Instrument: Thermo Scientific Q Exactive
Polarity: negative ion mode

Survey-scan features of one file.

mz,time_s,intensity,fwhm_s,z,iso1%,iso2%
130.087,72,1.2e6,16,1,7,-
144.045,84,2.2e6,57,1,10,-
273.127,116,1.2e6,7,2,25,-
298.943,117,4.3e6,11,1,4,1
305.049,120,1.1e6,11,1,15,5
473.282,120,1.6e6,9,-,-,-
281.124,122,1.2e6,6,-,-,-
281.059,122,1.8e6,6,2,29,-
325.184,122,1.2e6,8,1,19,5
483.169,125,2.0e6,8,1,25,4
296.119,125,1.5e6,7,2,33,-
311.168,125,1.4e6,8,1,18,5
308.119,125,1.1e6,7,2,33,-
300.637,126,2.0e6,5,2,34,-
292.622,128,6.1e6,6,2,31,-
293.630,128,3.5e6,6,2,33,-
291.614,128,2.2e6,6,2,33,-
172.991,128,1.4e6,14,-,-,-
285.614,128,1.8e6,6,2,34,-
286.622,129,4.1e6,5,2,33,-
279.614,129,1.4e7,6,2,31,-
314.975,129,1.6e6,19,1,11,8
278.606,130,2.0e6,8,2,32,-
432.221,130,1.2e6,5,1,29,-
280.621,131,3.9e6,5,2,37,-
94.980,136,2.3e6,27,-,-,-
295.609,138,2.7e7,9,2,30,-
592.224,138,3.3e6,9,1,28,8
515.304,138,1.6e6,6,1,33,4
119.017,139,1.9e6,37,1,4,-
296.607,139,1.7e6,8,2,40,-
327.232,140,1.4e8,5,1,23,3
655.472,140,1.3e6,4,1,53,-
248.023,140,9.9e6,8,1,8,4
294.601,141,3.0e6,10,2,32,-
355.264,141,1.1e6,5,1,30,-
273.186,141,6.1e6,5,1,20,2
631.472,141,2.6e6,4,-,-,-
331.264,142,1.5e7,5,1,24,3
633.488,142,1.2e6,4,1,55,-
629.457,142,1.1e6,4,-,-,-
303.232,142,1.8e8,5,1,22,2
309.279,142,4.0e6,6,1,21,-
607.472,142,1.7e6,5,1,43,-
315.232,142,1.6e6,5,-,-,-
329.248,142,6.3e7,5,1,25,3
287.611,142,2.2e7,6,2,29,-
305.248,142,1.5e7,5,1,23,-
307.264,142,7.7e6,5,-,-,-
286.603,142,4.4e6,7,2,31,-
605.456,142,2.2e6,4,1,42,-
587.504,142,1.2e6,4,1,56,-
301.217,143,1.4e8,5,1,22,-
297.280,143,2.0e6,5,1,22,-
567.535,143,1.2e6,4,-,-,-
603.440,143,1.1e6,4,1,45,-
153.981,143,1.2e6,11,-,-,-
288.609,143,2.1e6,5,2,28,-
283.264,144,2.2e8,5,1,20,2
585.488,144,1.8e6,4,1,42,-
308.267,144,1.5e6,5,-,-,-
583.472,144,1.5e6,4,1,57,-
565.519,144,1.1e6,4,-,-,-
343.285,144,1.0e6,5,1,27,-
281.248,144,9.6e7,5,1,21,-
235.170,144,1.8e7,5,1,17,-
269.248,144,6.9e6,5,1,23,3
94.980,144,2.3e6,5,-,-,-
563.504,144,1.9e6,4,1,46,-
328.162,144,1.7e6,13,-,-,-
189.164,144,1.5e6,5,-,-,-
255.133,144,1.5e6,5,-,-,-
254.623,144,1.2e6,5,2,35,-
279.233,145,1.5e8,5,1,19,-
233.154,145,8.2e6,5,1,15,-
191.180,145,2.0e6,5,1,12,-
267.232,145,1.7e6,5,1,18,-
559.472,145,1.4e6,4,1,43,-
110.975,145,1.4e6,5,-,-,-
278.221,145,1.3e6,5,-,-,-
282.153,145,1.1e6,5,1,29,-
257.239,145,5.0e6,6,-,-,-
447.133,145,3.3e6,5,1,24,-
539.503,145,3.0e6,4,1,39,8
535.472,145,2.1e6,4,1,45,-
537.488,145,1.5e6,4,1,39,-
511.472,145,2.9e6,4,1,35,8
277.217,145,7.1e6,5,-,-,-
351.220,145,1.7e6,5,-,-,-
315.253,146,2.7e6,5,1,21,-
275.201,146,1.2e6,5,-,-,-
255.233,146,3.6e8,6,1,17,-
288.619,146,1.7e7,6,2,31,-
253.217,146,1.3e7,5,1,18,-
289.616,146,1.4e6,5,-,-,-
388.155,146,5.8e6,9,-,-,-
241.217,146,5.1e6,5,1,17,-
348.177,146,1.7e6,7,-,-,-
251.201,146,1.4e6,5,1,18,-
299.201,147,2.2e6,5,1,24,-
196.142,147,2.1e6,5,1,8,-
389.158,147,1.5e6,9,-,-,-
237.185,147,1.1e6,4,1,21,-
343.227,148,2.0e6,5,1,27,-
227.201,148,1.4e7,5,1,16,-
255.106,148,1.3e6,4,1,29,-
195.139,148,1.5e7,5,-,-,-
293.175,148,8.1e6,4,1,19,3
297.243,148,2.8e6,6,1,20,-
223.170,148,2.6e6,5,1,15,-
341.169,148,1.8e6,7,2,42,-
129.055,149,1.5e6,5,1,8,-
149.133,149,1.9e6,5,1,13,-
221.154,149,1.0e6,5,-,-,-
213.186,149,1.7e6,5,1,16,-
253.123,149,2.8e6,5,1,18,-
221.082,149,1.2e6,5,1,12,-
193.123,150,6.2e6,5,1,12,-
242.122,150,1.2e6,5,1,14,-
531.298,150,1.2e6,8,1,27,-
199.170,151,4.5e6,5,1,12,-
269.212,152,1.7e6,6,1,21,-
185.154,153,1.5e6,5,-,-,-
299.259,153,1.4e6,7,1,22,-
297.614,153,1.2e6,6,2,37,-
296.616,153,1.7e7,6,2,30,-
594.240,153,1.1e6,5,1,31,9
695.311,154,1.1e6,7,-,-,-
295.228,156,1.2e6,5,1,18,-
171.139,156,6.7e6,5,1,11,-
155.107,157,8.9e6,5,1,10,-
270.617,157,2.3e6,12,1,4,-
417.231,157,1.4e6,5,1,22,-
555.272,157,8.6e6,6,1,31,6
531.272,158,1.1e6,6,1,29,-
153.092,158,3.0e6,5,1,10,-
165.040,158,7.6e6,7,1,5,8
149.009,159,1.3e6,8,-,-,-
271.228,159,1.3e6,6,1,20,-
655.551,159,1.9e6,6,1,43,12
627.520,159,1.6e6,7,1,45,-
509.288,159,1.1e6,6,-,-,-
157.123,159,2.0e7,5,1,10,-
343.170,159,4.7e6,6,1,27,3
205.159,160,6.9e6,6,1,15,-
333.091,160,1.9e6,5,1,16,-
192.048,160,1.2e6,5,1,11,-
91.022,161,1.1e6,6,-,-,-
554.314,161,1.1e6,11,-,-,-
314.077,161,1.6e6,6,-,-,-
336.159,162,1.5e6,11,-,-,-
381.192,162,1.3e6,5,1,23,-
512.267,162,9.3e6,7,1,27,-
313.078,162,7.8e6,6,-,-,-
416.021,162,3.8e6,5,1,11,-
269.610,162,1.3e6,6,2,31,-
211.134,163,1.7e6,6,1,13,-
78.918,163,6.4e6,9,-,-,-
143.107,163,5.1e6,5,1,10,-
270.928,163,3.0e6,9,1,8,-
268.930,163,2.9e6,9,-,-,-
189.004,164,7.0e6,10,-,-,-
117.019,164,2.9e6,11,1,6,-
161.009,164,1.5e6,10,-,-,-
262.620,164,1.2e6,6,-,-,-
434.265,164,1.4e7,6,1,25,4
374.244,164,1.3e7,6,1,23,-
507.272,164,5.4e6,8,1,29,-
240.058,164,2.2e6,6,1,10,8
498.289,164,1.5e6,6,-,-,-
461.290,164,1.5e6,6,1,29,-
437.289,164,1.2e6,5,-,-,-
417.321,164,1.1e8,6,1,27,4
403.305,164,2.3e6,6,-,-,-
413.290,164,1.9e6,6,1,30,-
437.226,165,2.1e6,5,1,24,95
241.056,165,1.6e6,6,-,-,-
585.509,165,1.1e6,6,1,42,-
239.059,165,1.6e7,6,-,-,-
223.028,165,7.4e6,6,1,3,10
411.193,165,3.1e6,5,-,-,-
393.277,165,1.4e6,6,-,-,-
246.991,165,1.3e6,6,1,10,-
329.269,165,1.1e6,6,1,22,-
390.294,166,1.0e8,6,-,-,-
255.232,166,5.2e7,7,-,-,-
248.997,166,3.3e6,13,-,-,-
89.024,166,1.4e6,14,-,-,-
80.916,166,1.5e7,7,-,-,-
78.918,166,1.3e7,6,-,-,-
101.024,166,3.7e6,14,-,-,-
110.975,166,3.2e6,6,-,-,-
389.044,166,3.4e6,6,2,62,-
389.527,166,1.0e6,5,-,-,-
389.290,167,4.4e8,6,-,-,-
296.616,167,1.2e7,6,2,30,-
256.236,167,8.8e6,7,-,-,-
365.246,167,3.7e6,6,-,-,-
375.275,167,3.4e6,7,-,-,-
231.992,167,1.8e6,5,1,10,-
367.243,167,1.3e6,5,1,22,-
391.296,167,1.5e7,6,1,12,1
389.537,167,3.5e6,6,1,24,-
409.195,167,3.2e6,5,-,-,-
389.052,167,2.3e6,5,-,-,-
389.037,167,1.7e6,3,-,-,-
594.240,167,1.6e6,6,-,-,-
119.017,167,3.2e6,34,-,-,-
216.981,167,6.0e6,5,1,8,5
94.980,167,3.5e6,30,-,-,-
155.001,167,1.8e6,62,-,-,-
264.636,167,1.7e6,6,2,29,-
361.259,168,1.2e7,6,1,20,3
431.300,168,3.2e6,5,1,27,-
297.047,168,1.9e6,6,-,-,-
126.905,168,1.9e6,15,-,-,-
121.029,169,4.0e6,12,-,-,-
473.217,169,3.3e7,5,1,28,5
129.092,169,2.5e6,6,1,7,-
413.196,169,2.1e6,5,1,26,-
279.123,169,1.3e6,4,1,16,-
528.262,171,4.1e6,6,1,31,3
263.628,171,1.2e7,7,-,-,-
433.316,171,1.6e6,5,1,28,-
179.038,171,1.0e6,72,-,-,-
264.129,172,3.9e6,7,-,-,-
87.008,174,7.1e6,7,1,4,-
165.040,174,4.3e6,5,1,5,7
225.062,174,2.4e6,5,1,5,-
512.268,174,2.9e7,5,1,30,-
467.155,174,1.5e6,10,1,26,-
514.283,175,1.3e8,5,1,30,4
115.076,175,9.7e6,5,1,7,-
271.625,175,1.3e6,7,2,33,-
171.102,176,1.0e6,6,1,11,-
885.548,176,2.0e6,4,1,51,18
463.327,176,1.6e6,3,1,28,-
144.045,176,5.1e6,5,1,11,-
134.894,177,1.4e6,23,-,-,-
365.246,178,3.9e6,3,1,21,33
192.066,178,1.0e6,5,1,17,-
410.200,178,3.0e6,5,1,25,-
439.283,178,1.0e6,3,1,24,26
330.134,179,1.8e6,3,2,36,-
172.040,179,1.1e6,6,-,-,-
602.345,179,8.6e6,4,1,31,6
554.346,179,6.0e6,5,1,27,5
578.345,179,3.6e6,4,1,31,-
582.377,179,2.6e6,5,1,33,6
626.346,179,1.8e6,4,1,38,-
427.169,179,1.2e6,4,1,23,30
619.288,179,7.1e6,4,1,33,9
524.278,179,3.0e6,5,1,30,-
530.279,179,2.2e6,5,1,29,-
599.319,179,1.7e6,4,1,32,9
661.275,179,1.4e6,4,1,26,-
578.301,180,2.0e7,5,1,31,31
500.278,180,5.7e6,5,1,27,-
602.302,180,4.4e6,5,1,34,27
555.305,180,2.5e6,5,-,-,-
452.278,180,2.0e6,5,-,-,-
632.300,180,1.1e6,6,1,42,-
530.301,181,1.4e7,5,1,26,30
554.301,181,8.9e6,5,-,-,-
558.333,181,6.6e6,5,1,29,32
464.301,181,3.2e6,6,1,30,5
556.298,181,2.5e6,5,1,34,-
556.317,181,2.0e6,5,1,31,32
480.309,181,1.6e6,5,-,-,-
498.263,181,1.2e6,6,1,28,31
87.972,182,1.1e6,35,-,-,-
208.934,186,1.3e6,19,-,-,-
92.928,188,1.4e6,44,-,-,-
514.283,197,4.1e6,11,-,-,-
515.287,198,1.1e6,11,-,-,-
85.999,212,1.3e6,58,-,-,-
158.061,240,2.7e6,37,1,12,-
293.176,242,1.4e6,16,1,18,2
80.917,243,2.0e6,30,-,-,-
78.919,243,1.8e6,30,-,-,-
248.997,247,3.2e6,16,-,-,-
157.123,249,1.8e6,10,1,11,-
143.107,252,1.0e6,8,1,9,-
87.009,256,1.8e6,21,-,-,-
241.073,256,1.2e6,4,1,15,-
766.538,256,1.4e6,5,1,50,15
115.076,257,1.3e6,6,1,7,-
514.284,258,1.8e6,7,1,29,4
254.981,290,1.9e6,33,-,-,-
204.043,395,1.2e6,87,1,10,33
150.056,399,1.4e6,91,-,-,-
168.066,402,4.5e6,91,1,9,-
293.176,421,3.6e6,13,1,19,-
329.152,422,1.3e6,13,1,19,32
287.612,430,3.7e6,3,2,30,-
295.609,430,2.4e6,6,2,33,-
288.619,431,2.6e6,4,2,29,-
514.283,431,3.1e7,4,1,29,4
578.301,431,1.3e7,4,1,32,30
530.301,431,1.1e7,4,1,24,31
554.301,431,6.3e6,4,1,29,28
512.268,431,5.8e6,4,1,28,-
558.333,431,4.9e6,4,1,28,33
602.301,431,2.5e6,4,1,35,31
500.278,431,2.3e6,4,1,26,4
524.277,431,1.4e6,4,1,28,-
452.278,431,1.3e6,4,1,22,-
480.309,431,1.2e6,4,1,20,-
619.288,432,3.4e6,4,1,35,9
556.317,432,1.3e6,4,1,30,33
87.009,435,1.1e6,13,-,-,-
219.037,443,1.4e6,53,-,-,-
279.039,453,5.6e6,26,-,-,-
281.036,453,1.8e6,26,-,-,-
464.301,455,1.2e6,7,1,28,6
331.480,460,1.2e6,47,-,-,-
356.983,462,2.2e6,48,-,-,-
327.486,462,1.1e6,47,-,-,-
407.989,465,1.0e6,48,-,-,-
330.481,467,1.9e6,48,-,-,-
304.063,468,4.2e6,27,1,11,-
199.970,469,1.0e6,48,-,-,-
193.979,469,7.3e6,49,-,-,-
462.989,469,1.6e6,48,-,-,-
409.986,469,1.6e6,49,1,42,-
302.066,470,1.3e7,27,1,11,-
329.483,470,2.4e6,48,-,-,-
355.984,470,2.1e6,48,-,-,-
303.979,470,2.0e6,49,-,-,-
250.976,470,1.5e6,48,-,-,-
246.982,470,1.4e6,48,-,-,-
382.486,470,1.0e6,48,-,-,-
195.976,470,9.3e6,49,-,-,-
301.982,470,2.6e6,48,-,-,-
299.985,471,1.1e6,49,-,-,-
74.940,472,1.2e6,47,-,-,-
140.976,472,1.2e7,49,-,-,-
70.946,472,8.0e6,49,-,-,-
87.972,472,7.4e6,49,-,-,-
72.943,472,6.3e6,48,-,-,-
197.973,472,4.6e6,49,-,-,-
144.970,472,3.8e6,48,-,-,-
123.949,472,2.4e6,49,-,-,-
357.981,473,1.2e6,47,-,-,-
248.979,474,2.2e6,49,-,-,-
142.973,474,1.2e7,49,-,-,-
89.969,474,5.0e6,49,-,-,-
354.986,474,2.0e6,48,-,-,-
464.986,474,1.1e6,48,-,-,-
125.946,474,2.4e6,49,-,-,-
328.484,474,2.1e6,48,-,-,-
106.923,474,1.4e6,48,-,-,-
108.920,474,1.4e6,47,-,-,-
101.024,480,1.9e6,8,-,-,-
124.991,480,1.6e6,7,-,-,-
94.925,481,1.0e6,60,-,-,-
115.003,483,1.5e6,17,1,4,-
92.928,483,1.4e6,63,-,-,-
139.984,485,2.3e6,7,-,-,-
122.975,486,1.4e6,17,-,-,-
157.036,487,2.0e6,13,1,5,-
226.996,489,2.8e6,24,1,7,34
261.054,489,1.5e6,15,-,-,-
134.047,489,1.7e6,14,1,6,-
182.930,490,3.3e6,11,1,13,47
134.894,491,1.6e6,23,-,-,-
209.949,494,8.6e6,19,1,12,15
103.040,512,1.4e7,12,1,5,1
89.024,515,1.2e7,17,-,-,-
189.040,517,1.1e7,11,1,7,1
218.103,528,6.6e7,12,1,10,-
281.099,528,1.0e7,12,1,10,-
437.213,528,4.5e6,8,1,20,4
254.080,529,6.7e6,12,1,10,32
203.082,537,1.0e7,30,-,-,-
204.085,538,1.2e6,29,-,-,-
147.045,540,2.7e6,26,1,10,-
146.966,541,4.2e6,56,-,-,-
119.035,541,1.4e6,25,-,-,-
164.071,543,6.7e7,29,1,10,-
130.134,545,1.2e6,6,1,6,-
130.039,546,1.2e6,2,-,-,-
160.061,548,3.0e6,10,-,-,-
126.905,549,1.5e6,31,-,-,-
268.122,550,1.3e6,13,1,9,-
349.080,552,6.2e6,10,-,-,-
201.025,552,1.3e6,37,-,-,-
130.040,552,1.4e6,6,-,-,-
116.035,553,1.3e6,10,-,-,-
130.039,556,1.6e6,2,-,-,-
337.044,557,3.0e7,8,1,11,2
128.035,557,1.6e7,8,1,6,-
360.071,557,1.1e7,8,1,12,2
187.072,557,2.5e6,9,1,8,-
146.045,557,2.4e6,7,1,6,-
175.024,557,1.8e6,10,-,-,-
237.091,557,2.0e7,8,1,8,5
305.045,557,2.9e6,9,-,-,-
675.095,557,2.3e6,7,1,26,6
231.098,557,2.2e6,9,1,11,-
